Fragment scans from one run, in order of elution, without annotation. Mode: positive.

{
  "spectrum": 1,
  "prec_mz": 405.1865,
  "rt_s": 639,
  "Mz": [123.077,173.136,174.956,176.972,199.096,215.129,222.119,224.136,232.132,233.137,242.144,287.077,341.268,341.767,347.165,349.178,350.274,353.212,359.180,359.278,360.284,391.197],
  "I": [29,33,30,24,33,85,29,64,29,51,44,24,100,36,32,60,62,24,26,57,60,72]
}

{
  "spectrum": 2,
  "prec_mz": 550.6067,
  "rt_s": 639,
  "Mz": [237.108,249.104,279.118,293.138,299.056,307.151,309.164,355.070,481.256,507.267,548.284,548.332,548.611],
  "I": [89,66,53,65,55,71,98,100,90,70,59,54,73]
}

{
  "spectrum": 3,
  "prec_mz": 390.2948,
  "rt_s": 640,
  "Mz": [133.086,153.000,176.948,177.111,197.078,206.923,214.115,223.113,226.948,232.121,241.124,242.939,258.126,311.054,315.088,338.225,348.758,350.269,351.278,366.766,367.264,368.272],
  "I": [27,27,24,24,25,26,46,24,25,44,100,35,24,27,23,28,25,28,24,74,57,30]
}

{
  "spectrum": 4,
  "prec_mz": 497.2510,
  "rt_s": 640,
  "Mz": [114.961,121.011,171.012,179.063,181.079,193.081,197.075,309.165,324.154,391.177,409.170,421.214,437.228,439.242,479.240,480.252,494.223,494.266,494.558,494.773,495.239],
  "I": [4,6,4,4,4,6,4,3,5,4,3,5,16,4,22,19,8,40,9,16,100]
}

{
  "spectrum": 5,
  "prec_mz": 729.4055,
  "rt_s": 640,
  "Mz": [115.074,144.076,166.090,188.100,221.134,232.128,233.092,254.141,277.096,391.204,461.209,681.537,685.436,686.442,687.425,699.537,726.365,727.344,727.394,727.459,727.526,727.605],
  "I": [52,59,52,43,39,48,41,56,42,47,39,81,100,56,48,96,59,64,41,71,86,43]
}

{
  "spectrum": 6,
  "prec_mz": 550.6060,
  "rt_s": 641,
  "Mz": [89.061,115.961,177.107,205.112,261.111,284.328,303.135,481.274,515.751,547.261,548.310,548.606],
  "I": [100,65,48,42,61,48,45,42,49,81,76,81]
}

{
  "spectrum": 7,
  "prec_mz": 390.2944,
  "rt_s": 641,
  "Mz": [71.086,85.101,89.060,118.966,126.968,176.943,223.116,224.115,231.116,241.128,246.956,262.987,289.037,303.054,347.230,358.139,359.273,366.768,367.268,367.764,384.225,388.233],
  "I": [61,88,49,39,42,39,68,53,47,90,45,43,43,60,39,37,45,93,100,71,42,45]
}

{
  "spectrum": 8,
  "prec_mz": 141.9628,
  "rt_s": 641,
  "Mz": [57.936,62.929,121.966,126.964,131.962],
  "I": [5,100,23,4,10]
}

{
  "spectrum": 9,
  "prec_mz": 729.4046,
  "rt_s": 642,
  "Mz": [123.039,124.083,131.075,133.084,144.077,146.094,177.113,210.114,213.059,232.131,383.137,641.336,681.539,682.541,685.431,686.444,699.545,726.382,726.484,727.384,727.527,727.617],
  "I": [22,35,20,54,19,28,38,34,19,29,18,28,64,19,100,22,28,40,28,36,45,21]
}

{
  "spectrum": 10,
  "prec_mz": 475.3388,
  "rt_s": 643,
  "Mz": [68.996,89.061,121.012,123.041,133.084,137.010,174.071,231.083,251.045,251.102,252.047,327.171,364.166,393.205,421.197,457.323,472.250,472.754,473.190,473.304,473.334,473.488],
  "I": [18,53,19,18,39,25,28,20,78,21,34,21,21,25,18,21,100,43,25,34,70,18]
}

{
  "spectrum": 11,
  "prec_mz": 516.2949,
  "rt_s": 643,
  "Mz": [89.059,123.043,133.084,177.115,289.135,293.140,475.325,494.874,513.250,513.327,513.497,513.610,514.232],
  "I": [43,49,66,37,34,35,40,39,100,35,48,37,56]
}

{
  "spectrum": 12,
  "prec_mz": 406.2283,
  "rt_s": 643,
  "Mz": [123.043,224.134,233.138,237.108,341.274,341.769,342.266,345.201,349.190,350.275,350.773,350.846,354.271,359.283,359.780,360.281,360.788,363.292,368.783,369.288,370.279,391.193],
  "I": [23,27,24,39,20,29,29,18,57,19,70,17,17,38,100,56,24,18,64,20,34,74]
}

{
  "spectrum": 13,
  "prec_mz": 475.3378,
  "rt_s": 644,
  "Mz": [89.060,115.962,127.042,160.972,162.105,237.113,303.112,343.191,347.165,393.214,410.280,415.250,472.250,472.758,473.187,473.303,473.346],
  "I": [68,23,19,23,22,28,25,22,19,18,22,23,60,100,48,98,44]
}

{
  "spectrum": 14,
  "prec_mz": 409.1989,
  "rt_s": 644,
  "Mz": [123.041,137.009,153.005,176.948,179.068,192.940,206.920,208.940,210.951,215.086,218.935,235.104,242.941,246.993,305.150,349.176,369.188,391.192,392.194,393.190,407.185,409.199],
  "I": [8,21,11,15,8,9,8,8,7,9,10,10,11,8,8,15,7,63,24,10,100,51]
}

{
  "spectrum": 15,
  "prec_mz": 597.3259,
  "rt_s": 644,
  "Mz": [124.086,125.087,164.985,179.000,194.994,197.013,205.083,213.007,229.005,265.072,267.088,283.080,307.192,309.170,363.170,521.227,594.306,595.282,595.379],
  "I": [61,19,48,90,44,19,27,24,56,22,28,24,19,31,19,19,95,100,35]
}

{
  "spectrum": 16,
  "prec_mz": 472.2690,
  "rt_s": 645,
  "Mz": [95.086,97.065,133.086,146.042,181.086,254.137,267.115,307.106,319.123,377.269,402.977,429.227,459.281,469.211,470.189,470.235],
  "I": [26,27,100,28,31,27,61,59,29,27,25,36,52,85,39,32]
}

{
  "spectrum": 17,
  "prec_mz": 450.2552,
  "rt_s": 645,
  "Mz": [114.092,191.769,193.079,279.152,327.177,345.166,393.203,406.770,411.777,418.219,418.376,431.304,433.212,435.212,435.335,447.215,447.291,448.236,448.296],
  "I": [15,13,17,12,17,12,24,16,12,19,12,13,16,19,20,51,100,42,71]
}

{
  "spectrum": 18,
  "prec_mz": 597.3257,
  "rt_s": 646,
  "Mz": [124.087,144.073,164.981,179.001,180.000,181.084,194.992,197.009,229.000,249.077,251.122,281.105,311.164,351.181,578.968,594.303,594.394,595.241,595.297],
  "I": [81,19,30,100,23,24,43,34,42,54,18,33,20,23,40,80,21,35,75]
}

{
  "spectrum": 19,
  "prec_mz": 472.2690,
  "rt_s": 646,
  "Mz": [89.059,123.046,133.084,177.111,283.112,297.170,363.169,407.150,409.492,417.192,455.189,459.276,469.193,469.235,469.302,470.198,470.258,470.318],
  "I": [53,43,55,52,27,29,35,30,36,27,36,45,69,100,49,30,41,63]
}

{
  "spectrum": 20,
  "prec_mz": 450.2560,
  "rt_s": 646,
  "Mz": [100.111,114.092,121.092,193.081,235.142,277.145,371.110,381.344,382.233,391.257,393.223,394.218,435.211,435.329,447.208,447.294,448.229,448.298,448.411],
  "I": [13,15,12,17,17,25,13,13,15,15,24,15,23,21,47,100,33,53,14]
}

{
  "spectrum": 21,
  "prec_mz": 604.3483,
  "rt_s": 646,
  "Mz": [115.964,133.087,177.117,179.001,194.994,195.993,197.009,210.989,213.008,237.097,263.086,267.086,281.107,405.194,586.945,591.361,601.277,601.479,601.657,602.299,602.478],
  "I": [5,8,6,9,7,6,6,9,14,6,5,9,5,5,11,9,16,100,12,13,57]
}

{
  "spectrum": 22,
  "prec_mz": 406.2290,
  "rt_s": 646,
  "Mz": [117.960,237.105,343.272,347.175,349.169,350.774,351.143,351.176,351.276,351.772,353.115,357.196,359.168,359.780,360.288,368.786,369.285,370.784,389.195,390.186,391.186,404.231],
  "I": [18,23,23,28,31,76,18,20,52,27,18,18,20,63,28,25,25,20,18,19,100,22]
}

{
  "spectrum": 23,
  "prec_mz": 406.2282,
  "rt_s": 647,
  "Mz": [195.098,206.120,224.133,234.148,294.097,319.130,341.270,341.773,342.270,347.169,349.190,350.275,350.778,351.278,359.281,359.782,360.283,360.789,368.787,387.288,391.185,404.169],
  "I": [26,32,30,30,35,42,31,61,37,52,48,30,91,72,43,89,27,30,100,35,65,32]
}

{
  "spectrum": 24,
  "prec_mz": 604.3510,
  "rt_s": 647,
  "Mz": [89.060,166.086,179.001,180.996,194.994,209.076,212.999,263.092,267.091,281.103,327.131,560.802,585.930,586.444,586.951,601.311,601.481,601.635,601.991,602.290,602.344,602.486],
  "I": [4,4,15,5,15,4,4,7,5,10,4,4,4,4,5,10,100,5,5,4,5,60]
}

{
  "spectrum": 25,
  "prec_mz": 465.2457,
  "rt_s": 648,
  "Mz": [145.017,179.068,198.993,223.065,275.124,293.136,295.105,295.150,333.211,351.174,375.181,393.220,405.215,419.225,420.226,420.320,447.225,449.189,462.220,463.218,463.305],
  "I": [28,27,23,27,34,22,23,38,22,33,43,25,28,40,34,23,27,33,43,100,46]
}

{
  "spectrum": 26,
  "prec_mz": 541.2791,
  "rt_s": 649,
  "Mz": [124.086,138.032,235.135,282.271,283.264,285.132,299.307,311.299,320.203,341.942,481.257,505.269,523.265,538.292,538.605,538.793,539.263],
  "I": [7,6,5,8,5,6,7,6,5,5,7,6,22,34,6,19,100]
}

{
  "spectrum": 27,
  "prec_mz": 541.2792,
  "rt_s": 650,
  "Mz": [123.040,165.051,193.082,209.076,251.123,257.274,284.294,300.309,341.160,349.186,357.077,481.262,497.277,521.210,523.267,538.219,538.290,538.415,538.613,538.795,539.264,539.565],
  "I": [5,4,4,4,4,4,4,5,4,5,4,10,11,4,26,4,62,7,4,30,100,4]
}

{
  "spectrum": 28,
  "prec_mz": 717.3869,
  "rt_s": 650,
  "Mz": [124.079,133.087,146.093,188.099,209.082,251.131,262.123,402.799,495.260,627.352,657.366,667.846,672.533,677.360,682.044,682.542,691.572,702.387,714.388,714.894,715.364,715.626],
  "I": [16,23,12,11,17,20,19,13,16,12,13,13,14,14,24,14,11,14,63,52,100,11]
}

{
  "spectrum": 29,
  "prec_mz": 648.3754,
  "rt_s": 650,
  "Mz": [117.963,146.096,207.113,263.158,279.820,295.078,306.049,338.337,351.186,569.312,645.300,645.499,646.020,646.333],
  "I": [29,31,32,30,29,28,28,48,32,31,100,35,85,54]
}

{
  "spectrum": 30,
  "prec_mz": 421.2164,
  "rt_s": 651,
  "Mz": [123.039,169.003,191.102,193.087,224.135,237.108,303.113,341.268,349.166,350.272,359.281,368.783,375.192,419.181,419.227,419.269],
  "I": [56,39,37,36,64,41,46,100,35,71,66,46,38,51,52,60]
}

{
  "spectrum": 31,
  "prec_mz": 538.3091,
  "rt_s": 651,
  "Mz": [124.088,177.111,181.085,219.091,223.068,237.111,268.031,293.131,299.304,300.324,337.157,355.067,360.135,481.255,489.233,494.383,498.275,535.249,535.384,535.583,536.275,536.608],
  "I": [9,8,8,8,7,11,9,8,10,7,8,13,8,8,7,8,8,28,7,21,14,100]
}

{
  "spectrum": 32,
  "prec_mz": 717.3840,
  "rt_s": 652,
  "Mz": [133.088,137.058,177.115,188.099,209.078,257.005,279.821,340.895,495.260,584.544,629.523,657.370,672.550,673.041,681.580,682.050,683.047,699.364,714.394,714.893,715.368,715.535],
  "I": [13,15,18,23,9,9,12,14,10,9,9,16,9,11,14,11,10,9,50,29,100,11]
}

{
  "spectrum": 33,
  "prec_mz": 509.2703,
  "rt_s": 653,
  "Mz": [133.970,225.040,236.134,254.239,281.200,387.191,417.203,478.219,506.257,506.294,506.330,507.242,507.312],
  "I": [17,16,18,21,17,16,15,15,18,24,23,100,34]
}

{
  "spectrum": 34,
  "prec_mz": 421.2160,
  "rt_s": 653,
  "Mz": [115.964,251.125,341.270,349.165,350.273,359.274,360.280,375.197,394.302,406.172,418.341,419.193,419.320,419.354],
  "I": [35,38,77,45,48,49,39,41,34,32,43,100,41,34]
}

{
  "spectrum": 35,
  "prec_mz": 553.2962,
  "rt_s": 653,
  "Mz": [123.039,139.076,189.046,210.140,253.069,265.105,299.069,309.165,312.322,323.149,449.218,482.281,493.277,507.275,512.859,550.213,550.276,550.586,551.231,551.255,551.613],
  "I": [8,7,6,5,4,5,5,7,6,5,5,5,6,5,6,7,15,100,17,19,50]
}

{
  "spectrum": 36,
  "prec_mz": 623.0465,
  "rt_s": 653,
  "Mz": [89.059,115.962,166.087,331.958,351.959,352.172,393.968,395.966,413.965,415.973,455.980,475.991,477.984,525.293,540.001,541.007,558.008,569.307,620.333,621.317,621.366,621.409],
  "I": [7,7,7,10,11,5,15,6,10,13,17,8,33,5,100,11,15,5,5,7,7,23]
}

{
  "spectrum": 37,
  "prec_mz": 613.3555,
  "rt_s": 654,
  "Mz": [147.078,165.051,177.110,181.082,193.084,232.128,261.109,265.104,283.264,323.152,498.538,518.909,525.284,527.289,582.305,596.331,609.331,610.335,610.565,611.319,611.421,611.811],
  "I": [6,8,8,6,7,6,6,7,11,6,6,7,18,7,7,6,8,100,13,96,7,6]
}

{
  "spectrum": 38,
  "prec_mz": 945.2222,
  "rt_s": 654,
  "Mz": [789.427,861.439],
  "I": [100,80]
}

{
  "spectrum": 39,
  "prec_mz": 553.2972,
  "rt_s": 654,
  "Mz": [115.963,166.098,179.067,223.062,223.095,225.039,251.127,327.138,482.253,537.233,550.281,550.587,551.238,551.289,551.594],
  "I": [8,9,5,12,5,4,4,9,5,5,23,100,12,15,51]
}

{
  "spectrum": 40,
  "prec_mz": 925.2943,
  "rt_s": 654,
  "Mz": [223.064,281.048,297.078,299.059,300.063,341.017,342.016,355.067,356.068,357.066,359.028,360.024,371.098,372.097,373.095,429.084,430.081,431.081,445.115,446.115,447.108,921.529],
  "I": [23,17,9,24,11,9,11,78,40,27,16,11,100,35,16,43,26,20,36,11,9,10]
}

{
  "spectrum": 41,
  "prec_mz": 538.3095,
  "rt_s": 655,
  "Mz": [89.060,123.039,177.091,177.112,180.074,197.078,215.127,223.093,237.110,267.037,281.290,282.288,285.038,299.299,349.154,497.287,507.249,517.964,534.581,535.261,535.577,536.607],
  "I": [18,10,10,10,10,18,9,10,10,17,10,17,16,15,12,10,15,10,11,27,34,100]
}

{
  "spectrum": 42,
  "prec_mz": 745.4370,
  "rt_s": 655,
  "Mz": [73.027,89.059,157.122,188.103,210.114,232.132,235.791,254.141,279.817,287.138,410.217,423.230,569.314,570.306,657.362,658.359,683.633,699.509,715.513,742.367,743.075,743.375],
  "I": [22,53,24,26,35,51,25,36,53,22,29,28,26,23,64,28,31,27,23,30,22,100]
}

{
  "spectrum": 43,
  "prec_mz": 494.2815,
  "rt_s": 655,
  "Mz": [144.078,188.101,197.075,223.094,237.108,261.166,279.158,323.150,333.189,337.155,407.172,422.142,435.220,467.222,473.167,479.244,491.223,491.305,492.248,492.327],
  "I": [38,44,32,26,35,30,29,28,29,26,26,30,28,26,31,56,75,89,100,28]
}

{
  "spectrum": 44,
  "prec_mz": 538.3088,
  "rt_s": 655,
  "Mz": [179.063,195.064,223.059,237.112,251.117,269.130,282.277,283.029,293.139,295.142,300.069,312.159,317.171,338.347,493.981,523.271,535.273,535.324,535.578,535.773,536.263,536.608],
  "I": [15,20,13,20,19,13,24,18,22,13,16,13,15,14,16,13,36,22,43,13,35,100]
}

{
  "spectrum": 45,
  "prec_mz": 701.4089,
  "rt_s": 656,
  "Mz": [95.012,144.076,177.110,284.309,301.068,349.158,355.067,479.247,506.908,569.318,613.334,649.687,662.553,663.054,663.558,664.060,664.550,698.328,698.572,699.369,699.600],
  "I": [11,13,10,14,13,13,25,12,11,13,36,12,48,32,12,12,13,16,14,100,10]
}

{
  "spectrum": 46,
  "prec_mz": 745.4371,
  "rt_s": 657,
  "Mz": [73.028,89.058,133.084,140.032,144.073,210.125,233.247,293.166,391.188,395.204,442.204,468.796,481.254,657.361,658.361,697.494,743.381,743.503,743.902],
  "I": [16,27,16,13,18,21,11,12,13,13,13,11,12,26,16,17,100,12,13]
}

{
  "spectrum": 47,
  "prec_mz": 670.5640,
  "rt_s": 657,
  "Mz": [124.084,177.112,183.068,248.735,281.096,329.151,481.254,547.271,627.968,655.055,667.321,667.397,668.330,668.376,668.565],
  "I": [55,67,50,46,50,62,54,46,50,73,53,60,100,79,44]
}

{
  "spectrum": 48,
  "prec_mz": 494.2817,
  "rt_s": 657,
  "Mz": [209.074,251.127,305.133,306.223,417.227,437.229,450.226,491.230,491.313,491.751,492.234,492.311],
  "I": [18,17,20,20,21,34,16,34,100,21,32,28]
}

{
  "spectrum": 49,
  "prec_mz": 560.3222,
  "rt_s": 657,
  "Mz": [133.086,133.975,177.109,179.065,209.123,224.113,237.113,265.183,293.176,507.396,543.418,557.247,557.301,557.439,558.312],
  "I": [60,47,56,41,32,49,100,37,49,44,35,58,63,33,54]
}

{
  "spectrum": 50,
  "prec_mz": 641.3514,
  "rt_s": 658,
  "Mz": [133.086,188.101,219.096,283.258,311.297,312.294,570.311,583.277,585.510,601.477,611.326,638.329,638.602,639.307,639.387,639.517,639.597],
  "I": [51,31,19,55,59,36,28,18,19,31,19,79,37,100,26,42,28]
}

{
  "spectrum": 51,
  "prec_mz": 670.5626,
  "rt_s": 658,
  "Mz": [144.079,188.108,271.927,314.672,381.187,494.263,613.328,630.988,655.560,667.313,667.347,667.412,667.594,667.831,668.366],
  "I": [31,30,36,33,30,31,49,31,31,79,67,48,29,28,100]
}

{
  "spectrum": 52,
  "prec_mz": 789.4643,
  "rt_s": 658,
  "Mz": [124.084,177.111,197.081,235.133,463.224,551.310,569.311,583.836,607.386,613.327,667.897,698.504,700.888,701.385,717.351,744.525,786.383,787.417],
  "I": [31,30,21,21,21,22,22,20,40,50,20,26,28,59,23,20,30,100]
}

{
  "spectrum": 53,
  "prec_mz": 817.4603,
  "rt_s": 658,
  "Mz": [206.773,210.113,641.320,657.354,814.535,815.410],
  "I": [75,70,41,100,47,82]
}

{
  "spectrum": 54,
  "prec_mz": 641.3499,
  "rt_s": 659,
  "Mz": [171.016,283.259,311.296,312.297,337.152,355.067,373.293,435.224,570.307,601.484,638.335,638.420,638.599,639.306,639.512,639.597],
  "I": [18,32,51,44,18,20,28,16,49,24,64,27,60,100,16,19]
}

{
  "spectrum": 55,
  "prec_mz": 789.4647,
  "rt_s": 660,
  "Mz": [124.084,133.086,134.086,144.076,223.944,285.137,320.141,408.313,423.217,470.341,551.329,581.310,607.380,613.347,615.346,657.351,698.500,701.390,781.457,786.528,787.414,787.918],
  "I": [100,45,20,31,21,20,20,20,20,20,27,23,25,38,22,27,36,59,24,27,96,32]
}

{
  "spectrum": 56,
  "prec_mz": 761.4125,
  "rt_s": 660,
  "Mz": [131.069,133.087,144.077,221.116,235.788,254.140,263.901,264.096,391.202,471.239,547.761,601.489,692.373,701.393,712.596,758.376,758.917,759.383,759.894],
  "I": [13,17,17,24,19,13,29,13,17,12,14,16,12,19,13,27,54,100,15]
}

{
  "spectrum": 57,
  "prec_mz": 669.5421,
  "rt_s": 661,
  "Mz": [225.084,311.143,380.146,391.303,463.252,613.336,626.337,643.607,666.257,666.321,666.636,667.318,667.359,667.402,667.495],
  "I": [51,100,51,54,51,71,49,65,66,64,81,62,64,62,57]
}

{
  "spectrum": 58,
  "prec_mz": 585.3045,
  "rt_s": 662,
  "Mz": [163.075,181.079,428.224,453.182,525.285,567.292,568.295,582.317,582.815,582.878,583.285],
  "I": [7,4,4,4,15,10,4,77,39,4,100]
}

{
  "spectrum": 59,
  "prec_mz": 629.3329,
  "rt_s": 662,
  "Mz": [232.126,341.026,355.068,407.197,569.300,625.832,626.339,626.840,627.320,627.517],
  "I": [4,5,13,6,4,5,100,57,79,5]
}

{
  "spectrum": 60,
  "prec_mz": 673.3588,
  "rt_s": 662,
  "Mz": [121.011,193.077,338.340,339.223,373.287,507.424,508.417,523.408,582.314,613.330,615.332,651.518,653.499,654.576,655.067,669.507,670.358,670.511,670.873,671.025,671.338,671.541],
  "I": [14,9,13,15,9,16,16,12,14,16,11,10,12,16,14,11,97,23,38,17,100,29]
}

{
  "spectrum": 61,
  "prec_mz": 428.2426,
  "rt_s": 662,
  "Mz": [123.041,123.073,123.115,177.110,197.074,211.094,279.158,295.142,359.179,406.785,425.175,425.245,426.204],
  "I": [54,74,56,67,55,58,71,78,53,96,61,52,100]
}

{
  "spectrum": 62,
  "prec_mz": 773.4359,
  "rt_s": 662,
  "Mz": [80.055,133.086,144.074,202.096,489.507,497.228,670.366,683.523,685.346,692.883,701.384,728.517,729.534,736.904,757.605,770.404,771.388],
  "I": [25,48,32,29,24,22,23,26,24,28,28,23,22,25,22,100,36]
}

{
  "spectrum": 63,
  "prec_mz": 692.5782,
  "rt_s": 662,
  "Mz": [133.087,166.089,210.115,279.820,403.235,525.283,670.042,670.543,671.040,671.541,672.042,672.537,673.045,673.546,680.540,681.049,682.040,682.549,683.038,689.332,689.719,690.374],
  "I": [8,9,7,11,7,10,29,100,98,27,35,20,10,7,17,11,10,7,7,17,7,9]
}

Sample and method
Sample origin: Homo sapiens
MS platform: maXis
Preparation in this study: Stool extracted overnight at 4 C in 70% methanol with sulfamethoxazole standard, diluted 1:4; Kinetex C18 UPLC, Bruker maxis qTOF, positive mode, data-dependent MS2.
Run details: material: standard mix; run type: standard
Dataset: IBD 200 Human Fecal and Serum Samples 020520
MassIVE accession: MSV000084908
